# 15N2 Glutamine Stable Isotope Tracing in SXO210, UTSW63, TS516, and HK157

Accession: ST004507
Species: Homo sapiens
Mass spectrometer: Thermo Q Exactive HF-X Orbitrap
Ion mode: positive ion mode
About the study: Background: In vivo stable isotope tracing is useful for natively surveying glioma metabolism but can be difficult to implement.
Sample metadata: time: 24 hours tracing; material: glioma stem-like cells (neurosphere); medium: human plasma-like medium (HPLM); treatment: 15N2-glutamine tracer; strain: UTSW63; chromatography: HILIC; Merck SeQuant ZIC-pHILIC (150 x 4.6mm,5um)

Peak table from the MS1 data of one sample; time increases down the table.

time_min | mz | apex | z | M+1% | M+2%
12.80 | 236.997 | 2.0e4 | - | - | -
12.80 | 269.098 | 2.0e4 | - | - | -
12.80 | 337.932 | 2.0e4 | - | - | -
12.82 | 403.995 | 5.7e4 | - | - | -
12.82 | 194.044 | 5.5e4 | - | - | -
12.82 | 193.133 | 3.5e4 | - | - | -
12.82 | 129.102 | 3.4e4 | - | - | -
12.82 | 479.976 | 3.3e4 | - | - | -
12.82 | 410.002 | 3.2e4 | - | - | -
12.82 | 581.972 | 3.2e4 | - | - | -
12.82 | 84.063 | 2.9e4 | - | - | -
12.82 | 425.976 | 2.9e4 | - | - | -
12.82 | 542.813 | 2.8e4 | - | - | -
12.82 | 105.074 | 2.8e4 | - | - | -
12.82 | 222.087 | 2.4e4 | - | - | -
12.82 | 235.079 | 2.1e4 | - | - | -
12.82 | 158.165 | 1.9e4 | - | - | -
12.84 | 366.039 | 1.7e5 | - | - | -
12.84 | 382.013 | 9.7e4 | - | - | -
12.84 | 304.065 | 9.2e4 | - | - | -
12.84 | 130.049 | 7.4e4 | - | - | -
12.84 | 276.070 | 5.4e4 | - | - | -
12.84 | 200.058 | 5.2e4 | - | - | -
12.84 | 334.910 | 3.3e4 | - | - | -
12.84 | 107.085 | 3.1e4 | - | - | -
12.84 | 439.839 | 2.0e4 | - | - | -
12.84 | 200.128 | 1.9e4 | - | - | -
12.86 | 315.078 | 8.4e4 | - | - | -
12.86 | 464.002 | 5.7e4 | - | - | -
12.86 | 251.053 | 4.5e4 | - | - | -
12.86 | 252.048 | 3.7e4 | - | - | -
12.86 | 160.096 | 3.2e4 | - | - | -
12.86 | 72.044 | 3.1e4 | - | - | -
12.86 | 115.094 | 3.1e4 | - | - | -
12.86 | 184.073 | 3.1e4 | - | - | -
12.86 | 93.070 | 2.7e4 | - | - | -
12.86 | 268.132 | 2.3e4 | - | - | -
12.86 | 172.096 | 2.1e4 | - | - | -
12.88 | 212.055 | 4.8e4 | - | - | -
12.88 | 191.076 | 3.6e4 | - | - | -
12.88 | 139.050 | 3.4e4 | - | - | -
12.88 | 110.060 | 3.3e4 | - | - | -
12.88 | 120.065 | 3.2e4 | - | - | -
12.88 | 194.997 | 2.8e4 | - | - | -
12.88 | 153.090 | 1.8e4 | - | - | -
12.89 | 254.979 | 1.2e5 | - | - | -
12.89 | 448.115 | 7.4e4 | - | - | -
12.89 | 167.996 | 5.7e4 | - | - | -
12.89 | 292.935 | 4.8e4 | - | - | -
12.89 | 394.874 | 4.2e4 | - | - | -
12.89 | 198.159 | 3.1e4 | - | - | -
12.89 | 228.195 | 3.1e4 | - | - | -
12.89 | 394.946 | 3.0e4 | - | - | -
12.89 | 263.081 | 2.7e4 | - | - | -
12.89 | 826.713 | 2.3e4 | - | - | -
12.89 | 213.123 | 2.0e4 | - | - | -
12.89 | 676.798 | 2.0e4 | - | - | -
12.89 | 476.794 | 1.9e4 | - | - | -
12.91 | 250.024 | 1.7e5 | - | - | -
12.91 | 172.975 | 8.4e4 | - | - | -
12.91 | 186.123 | 4.5e4 | - | - | -
12.91 | 299.923 | 3.5e4 | - | - | -
12.91 | 112.954 | 3.2e4 | - | - | -
12.91 | 167.106 | 3.1e4 | - | - | -
12.91 | 159.112 | 2.8e4 | - | - | -
12.91 | 139.987 | 2.1e4 | - | - | -
12.93 | 224.832 | 6.9e4 | - | - | -
12.93 | 122.056 | 5.9e4 | - | - | -
12.93 | 188.908 | 3.0e4 | - | - | -
12.93 | 786.780 | 2.7e4 | - | - | -
12.93 | 388.225 | 2.5e4 | - | - | -
12.93 | 297.099 | 2.2e4 | - | - | -
12.93 | 134.117 | 2.0e4 | - | - | -
12.93 | 82.026 | 2.0e4 | - | - | -
12.95 | 139.111 | 5.3e4 | - | - | -
12.95 | 72.081 | 3.7e4 | - | - | -
12.95 | 395.942 | 2.9e4 | - | - | -
12.95 | 104.107 | 2.7e4 | - | - | -
12.95 | 88.076 | 2.3e4 | - | - | -
12.97 | 140.985 | 2.4e5 | - | - | -
12.97 | 270.953 | 5.5e4 | - | - | -
12.97 | 530.878 | 2.0e4 | - | - | -
12.97 | 149.059 | 1.9e4 | - | - | -
12.97 | 234.917 | 1.9e4 | - | - | -
12.99 | 156.990 | 3.2e4 | - | - | -
12.99 | 180.941 | 2.7e4 | - | - | -
12.99 | 110.071 | 1.8e4 | - | - | -
13.01 | 98.060 | 3.7e4 | - | - | -
13.01 | 232.997 | 3.1e4 | - | - | -
13.01 | 94.065 | 2.9e4 | - | - | -
13.03 | 122.056 | 7.6e4 | - | - | -
13.03 | 122.078 | 7.0e4 | - | - | -
13.03 | 338.340 | 2.2e4 | - | - | -
13.03 | 124.058 | 2.1e4 | - | - | -
13.05 | 356.069 | 3.1e4 | - | - | -
13.05 | 510.837 | 2.7e4 | - | - | -
13.05 | 132.084 | 2.2e4 | - | - | -
13.07 | 189.073 | 1.5e5 | - | - | -
13.09 | 207.158 | 3.6e4 | - | - | -
13.09 | 134.936 | 3.2e4 | - | - | -
13.09 | 201.071 | 3.1e4 | - | - | -
13.09 | 330.072 | 3.0e4 | - | - | -
13.09 | 300.939 | 2.9e4 | - | - | -
13.09 | 166.051 | 2.9e4 | - | - | -
13.09 | 222.087 | 2.2e4 | - | - | -
13.09 | 224.907 | 2.1e4 | - | - | -
13.09 | 588.882 | 2.1e4 | - | - | -
13.11 | 97.076 | 4.0e4 | - | - | -
13.11 | 153.980 | 3.6e4 | - | - | -
13.11 | 352.970 | 3.0e4 | - | - | -
13.13 | 453.878 | 5.9e4 | - | - | -
13.13 | 432.886 | 2.7e4 | - | - | -
13.13 | 294.917 | 1.9e4 | - | - | -
13.13 | 105.074 | 1.9e4 | - | - | -
13.15 | 241.091 | 2.6e4 | - | - | -
13.15 | 209.068 | 2.1e4 | - | - | -
13.17 | 171.131 | 2.7e4 | - | - | -
13.19 | 239.105 | 1.9e4 | - | - | -
13.21 | 276.195 | 3.6e4 | - | - | -
13.21 | 454.856 | 2.6e4 | - | - | -
13.21 | 412.887 | 2.5e4 | - | - | -
13.21 | 160.060 | 2.1e4 | - | - | -
13.23 | 419.314 | 4.9e4 | - | - | -
13.23 | 109.076 | 4.7e4 | - | - | -
13.23 | 281.050 | 3.5e4 | - | - | -
13.23 | 337.941 | 3.4e4 | - | - | -
13.23 | 100.039 | 3.1e4 | - | - | -
13.23 | 269.098 | 2.7e4 | - | - | -
13.23 | 118.065 | 2.3e4 | - | - | -
13.23 | 460.820 | 2.1e4 | - | - | -
13.25 | 74.097 | 7.5e4 | - | - | -
13.25 | 224.833 | 6.9e4 | - | - | -
13.25 | 332.047 | 4.4e4 | - | - | -
13.25 | 439.839 | 3.0e4 | - | - | -
13.25 | 118.110 | 2.9e4 | - | - | -
13.25 | 545.996 | 2.4e4 | - | - | -
13.25 | 94.065 | 2.0e4 | - | - | -
13.25 | 132.084 | 2.0e4 | - | - | -
13.26 | 370.980 | 5.4e4 | - | - | -
13.26 | 465.145 | 5.1e4 | - | - | -
13.26 | 104.107 | 3.8e4 | - | - | -
13.26 | 204.097 | 3.2e4 | - | - | -
13.26 | 118.065 | 3.1e4 | - | - | -
13.26 | 112.075 | 3.1e4 | - | - | -
13.26 | 313.112 | 2.8e4 | - | - | -
13.26 | 390.981 | 2.7e4 | - | - | -
13.26 | 172.115 | 2.7e4 | - | - | -
13.26 | 139.987 | 2.0e4 | - | - | -
13.26 | 692.729 | 1.9e4 | - | - | -
13.26 | 218.936 | 1.9e4 | - | - | -
13.28 | 263.086 | 5.8e4 | - | - | -
13.28 | 421.172 | 4.1e4 | - | - | -
13.28 | 434.866 | 3.1e4 | - | - | -
13.28 | 318.933 | 3.0e4 | - | - | -
13.28 | 237.992 | 2.5e4 | - | - | -
13.30 | 149.044 | 4.3e4 | - | - | -
13.30 | 352.936 | 3.9e4 | - | - | -
13.30 | 316.953 | 3.2e4 | - | - | -
13.30 | 166.086 | 3.2e4 | - | - | -
13.30 | 250.038 | 2.7e4 | - | - | -
13.30 | 194.997 | 2.7e4 | - | - | -
13.32 | 312.899 | 5.0e4 | - | - | -
13.32 | 141.065 | 3.3e4 | - | - | -
13.32 | 85.051 | 2.9e4 | - | - | -
13.32 | 118.062 | 2.6e4 | - | - | -
13.34 | 465.141 | 7.8e4 | - | - | -
13.34 | 377.933 | 5.8e4 | - | - | -
13.34 | 72.081 | 4.7e4 | - | - | -
13.34 | 137.070 | 4.6e4 | - | - | -
13.34 | 129.065 | 4.4e4 | - | - | -
13.34 | 164.929 | 3.5e4 | - | - | -
13.34 | 542.813 | 3.2e4 | - | - | -
13.34 | 133.097 | 3.0e4 | - | - | -
13.34 | 112.112 | 2.8e4 | - | - | -
13.34 | 121.101 | 2.8e4 | - | - | -
13.34 | 217.081 | 2.2e4 | - | - | -
13.34 | 159.112 | 2.1e4 | - | - | -
13.34 | 186.028 | 2.1e4 | - | - | -
13.34 | 517.863 | 2.0e4 | - | - | -
13.34 | 293.097 | 2.0e4 | - | - | -
13.36 | 373.097 | 4.4e4 | - | - | -
13.36 | 145.007 | 4.4e4 | - | - | -
13.36 | 314.145 | 3.8e4 | - | - | -
13.36 | 252.048 | 3.5e4 | - | - | -
13.36 | 80.954 | 2.5e4 | - | - | -
13.36 | 110.071 | 2.2e4 | - | - | -
13.36 | 388.225 | 2.0e4 | - | - | -
13.36 | 197.053 | 1.9e4 | - | - | -
13.36 | 650.802 | 1.9e4 | - | - | -
13.38 | 132.076 | 2.4e5 | - | - | -
13.38 | 469.852 | 6.3e4 | - | - | -
13.38 | 470.850 | 5.4e4 | - | - | -
13.38 | 168.945 | 3.7e4 | - | - | -
13.38 | 299.923 | 3.3e4 | - | - | -
13.38 | 149.059 | 3.0e4 | - | - | -
13.38 | 562.340 | 2.0e4 | - | - | -
13.40 | 136.061 | 1.9e5 | - | - | -
13.40 | 317.933 | 1.5e5 | - | - | -
13.40 | 476.795 | 3.6e4 | - | - | -
13.40 | 253.044 | 3.0e4 | - | - | -
13.40 | 263.026 | 2.6e4 | - | - | -
13.40 | 209.012 | 2.1e4 | - | - | -
13.42 | 280.982 | 1.3e5 | - | - | -
13.42 | 208.117 | 1.2e5 | - | - | -
13.42 | 158.153 | 4.6e4 | - | - | -
13.42 | 115.094 | 3.5e4 | - | - | -
13.42 | 526.811 | 3.3e4 | - | - | -
13.42 | 263.081 | 2.6e4 | - | - | -
13.42 | 120.023 | 2.5e4 | - | - | -
13.42 | 132.084 | 2.4e4 | - | - | -
13.42 | 221.071 | 2.3e4 | - | - | -
13.42 | 175.112 | 2.2e4 | - | - | -
13.42 | 239.148 | 2.0e4 | - | - | -
13.44 | 430.087 | 1.8e5 | - | - | -
13.44 | 372.099 | 5.8e4 | - | - | -
13.44 | 376.898 | 5.7e4 | - | - | -
13.44 | 235.079 | 2.3e4 | - | - | -
13.44 | 268.131 | 2.2e4 | - | - | -
13.44 | 148.060 | 2.1e4 | - | - | -
13.46 | 464.141 | 2.2e5 | - | - | -
13.46 | 175.075 | 4.7e4 | - | - | -
13.46 | 299.942 | 3.9e4 | - | - | -
13.46 | 398.849 | 3.5e4 | - | - | -
13.46 | 201.071 | 2.5e4 | - | - | -
13.46 | 338.936 | 2.4e4 | - | - | -
13.46 | 416.912 | 2.3e4 | - | - | -
13.46 | 297.099 | 2.1e4 | - | - | -
13.46 | 155.070 | 1.8e4 | - | - | -
13.48 | 296.102 | 4.6e4 | - | - | -
13.48 | 360.863 | 4.0e4 | - | - | -
13.48 | 134.117 | 3.3e4 | - | - | -
13.48 | 150.026 | 3.3e4 | - | - | -
13.48 | 480.851 | 3.0e4 | - | - | -
13.48 | 373.954 | 2.5e4 | - | - | -
13.48 | 356.068 | 2.2e4 | - | - | -
13.48 | 127.050 | 2.1e4 | - | - | -
13.48 | 206.066 | 2.1e4 | - | - | -
13.48 | 122.074 | 2.1e4 | - | - | -
13.50 | 448.114 | 7.9e4 | - | - | -
13.50 | 176.115 | 5.3e4 | - | - | -
13.50 | 112.112 | 3.6e4 | - | - | -
13.50 | 449.112 | 3.3e4 | - | - | -
13.50 | 466.139 | 3.3e4 | - | - | -
13.50 | 276.194 | 3.0e4 | - | - | -
13.50 | 454.856 | 2.5e4 | - | - | -
13.50 | 317.003 | 2.4e4 | - | - | -
13.50 | 386.152 | 2.3e4 | - | - | -
13.50 | 536.816 | 2.1e4 | - | - | -
13.52 | 128.070 | 6.0e4 | - | - | -
13.52 | 240.093 | 4.0e4 | - | - | -
13.52 | 370.120 | 3.4e4 | - | - | -
13.52 | 107.085 | 3.3e4 | - | - | -
13.52 | 371.117 | 3.1e4 | - | - | -
13.52 | 82.945 | 2.5e4 | - | - | -
13.52 | 153.091 | 2.1e4 | - | - | -
13.54 | 431.083 | 1.4e5 | - | - | -
13.54 | 340.949 | 8.3e4 | - | - | -
13.54 | 122.056 | 6.3e4 | - | - | -
13.54 | 77.071 | 3.8e4 | - | - | -
13.54 | 89.107 | 3.5e4 | - | - | -
13.54 | 281.050 | 3.3e4 | - | - | -
13.54 | 276.907 | 2.1e4 | - | - | -
13.56 | 556.852 | 6.1e4 | - | - | -
13.56 | 200.102 | 3.1e4 | - | - | -
13.56 | 269.098 | 2.5e4 | - | - | -
13.56 | 178.035 | 2.3e4 | - | - | -
13.56 | 138.135 | 2.0e4 | - | - | -
13.56 | 241.091 | 1.9e4 | - | - | -
13.58 | 227.060 | 1.3e5 | - | - | -
13.58 | 175.123 | 8.7e4 | - | - | -
13.58 | 572.825 | 7.2e4 | - | - | -
13.58 | 130.097 | 6.1e4 | - | - | -
13.58 | 175.162 | 5.2e4 | - | - | -
13.58 | 175.076 | 5.1e4 | - | - | -
13.58 | 186.039 | 3.6e4 | - | - | -
13.58 | 193.133 | 3.6e4 | - | - | -
13.58 | 300.961 | 3.3e4 | - | - | -
13.58 | 517.863 | 2.8e4 | - | - | -
13.58 | 197.100 | 2.5e4 | - | - | -
13.58 | 432.886 | 2.4e4 | - | - | -
13.58 | 149.059 | 2.4e4 | - | - | -
13.58 | 118.065 | 2.4e4 | - | - | -
13.58 | 300.940 | 2.3e4 | - | - | -
13.58 | 294.876 | 2.2e4 | - | - | -
13.58 | 177.122 | 2.2e4 | - | - | -
13.58 | 175.106 | 2.2e4 | - | - | -
13.58 | 213.122 | 2.0e4 | - | - | -
13.60 | 257.932 | 8.8e4 | - | - | -
13.60 | 158.092 | 5.9e4 | - | - | -
13.60 | 175.161 | 5.1e4 | - | - | -
13.60 | 120.065 | 3.5e4 | - | - | -
13.60 | 545.996 | 3.2e4 | - | - | -
13.60 | 318.933 | 3.1e4 | - | - | -
13.60 | 422.863 | 3.0e4 | - | - | -
13.60 | 510.837 | 2.3e4 | - | - | -
13.60 | 244.190 | 2.2e4 | - | - | -
13.62 | 461.898 | 5.2e4 | - | - | -
13.62 | 690.793 | 4.7e4 | - | - | -
13.62 | 262.887 | 4.4e4 | - | - | -
13.62 | 297.081 | 4.2e4 | - | - | -
13.62 | 281.037 | 3.6e4 | - | - | -
13.62 | 89.079 | 2.6e4 | - | - | -
13.62 | 319.967 | 2.5e4 | - | - | -
13.62 | 171.131 | 2.3e4 | - | - | -
13.62 | 228.195 | 2.2e4 | - | - | -
13.63 | 281.966 | 1.4e5 | - | - | -
13.63 | 258.021 | 9.6e4 | - | - | -
13.63 | 228.231 | 4.6e4 | - | - | -
13.65 | 376.935 | 6.2e4 | - | - | -
13.65 | 222.984 | 4.6e4 | - | - | -
13.65 | 90.074 | 4.2e4 | - | - | -
13.65 | 72.044 | 3.7e4 | - | - | -
13.65 | 164.091 | 3.6e4 | - | - | -
13.65 | 169.133 | 3.4e4 | - | - | -
13.65 | 328.160 | 3.2e4 | - | - | -
13.65 | 722.742 | 2.8e4 | - | - | -
13.65 | 158.165 | 2.6e4 | - | - | -
13.65 | 200.967 | 2.2e4 | - | - | -
13.67 | 299.977 | 9.9e4 | - | - | -
13.67 | 477.871 | 4.6e4 | - | - | -
13.67 | 536.858 | 4.5e4 | - | - | -
13.67 | 454.876 | 4.1e4 | - | - | -
13.67 | 237.992 | 3.4e4 | - | - | -
13.67 | 352.970 | 3.3e4 | - | - | -
13.67 | 208.934 | 2.4e4 | - | - | -
13.67 | 436.895 | 2.3e4 | - | - | -
13.67 | 222.054 | 2.2e4 | - | - | -
13.69 | 172.152 | 4.6e4 | - | - | -
13.69 | 311.133 | 4.3e4 | - | - | -
13.69 | 334.910 | 3.5e4 | - | - | -
13.69 | 94.045 | 3.3e4 | - | - | -
13.69 | 93.070 | 2.2e4 | - | - | -
13.71 | 239.026 | 9.1e4 | - | - | -
13.71 | 558.787 | 4.7e4 | - | - | -
13.71 | 331.943 | 3.9e4 | - | - | -
13.71 | 93.021 | 3.7e4 | - | - | -
13.71 | 412.887 | 3.2e4 | - | - | -
13.71 | 166.051 | 2.5e4 | - | - | -
13.71 | 156.990 | 2.3e4 | - | - | -
13.71 | 239.105 | 2.2e4 | - | - | -
13.73 | 358.959 | 6.9e4 | - | - | -
13.73 | 443.888 | 2.1e4 | - | - | -
13.73 | 330.072 | 2.1e4 | - | - | -
13.73 | 486.824 | 2.0e4 | - | - | -
13.75 | 334.959 | 8.5e4 | - | - | -
13.75 | 190.107 | 8.3e4 | - | - | -
13.75 | 224.833 | 7.7e4 | - | - | -
13.75 | 245.070 | 4.0e4 | - | - | -
13.75 | 296.101 | 3.5e4 | - | - | -
13.75 | 263.081 | 2.3e4 | - | - | -
13.75 | 167.078 | 2.2e4 | - | - | -
13.75 | 138.056 | 2.2e4 | - | - | -
13.75 | 224.127 | 2.0e4 | - | - | -
13.77 | 188.175 | 3.4e4 | - | - | -
13.77 | 142.034 | 2.2e4 | - | - | -
13.77 | 312.943 | 2.0e4 | - | - | -
13.77 | 200.102 | 1.9e4 | - | - | -
13.79 | 117.065 | 3.9e4 | - | - | -
13.79 | 89.107 | 3.3e4 | - | - | -
13.79 | 722.741 | 2.3e4 | - | - | -
13.79 | 676.798 | 2.0e4 | - | - | -
13.81 | 307.017 | 6.1e4 | - | - | -
13.81 | 570.787 | 5.4e4 | - | - | -
13.81 | 110.060 | 3.0e4 | - | - | -
13.81 | 148.060 | 2.3e4 | - | - | -
13.81 | 355.943 | 2.1e4 | - | - | -
13.81 | 151.096 | 1.9e4 | - | - | -
13.81 | 146.165 | 1.9e4 | - | - | -
13.83 | 406.849 | 8.1e4 | - | - | -
13.83 | 293.003 | 6.7e4 | - | - | -
13.83 | 512.841 | 4.7e4 | - | - | -
13.83 | 122.057 | 4.4e4 | - | - | -
13.83 | 159.112 | 3.4e4 | - | - | -
13.83 | 124.058 | 2.2e4 | - | - | -
13.85 | 102.055 | 7.0e4 | - | - | -
13.85 | 219.026 | 4.6e4 | - | - | -
13.85 | 386.151 | 3.5e4 | - | - | -
13.85 | 266.865 | 3.5e4 | - | - | -
13.85 | 222.087 | 3.4e4 | - | - | -
13.85 | 786.781 | 3.0e4 | - | - | -
13.85 | 186.081 | 2.9e4 | - | - | -
13.85 | 263.026 | 2.8e4 | - | - | -
13.85 | 395.943 | 2.6e4 | - | - | -
13.85 | 337.886 | 2.2e4 | - | - | -
13.87 | 81.070 | 2.1e5 | - | - | -
13.87 | 185.049 | 6.1e4 | - | - | -
13.87 | 240.093 | 3.3e4 | - | - | -
13.87 | 674.760 | 3.1e4 | - | - | -
13.87 | 453.870 | 2.1e4 | - | - | -
13.89 | 439.839 | 3.0e4 | - | - | -
13.89 | 460.821 | 2.8e4 | - | - | -
13.89 | 239.138 | 2.1e4 | - | - | -
13.91 | 297.959 | 5.9e4 | - | - | -
13.91 | 157.097 | 3.1e4 | - | - | -
13.91 | 313.112 | 3.0e4 | - | - | -
13.91 | 355.010 | 1.9e4 | - | - | -
13.93 | 454.813 | 1.3e5 | - | - | -
13.93 | 296.925 | 8.0e4 | - | - | -
13.93 | 120.047 | 6.9e4 | - | - | -
13.93 | 495.881 | 5.7e4 | - | - | -
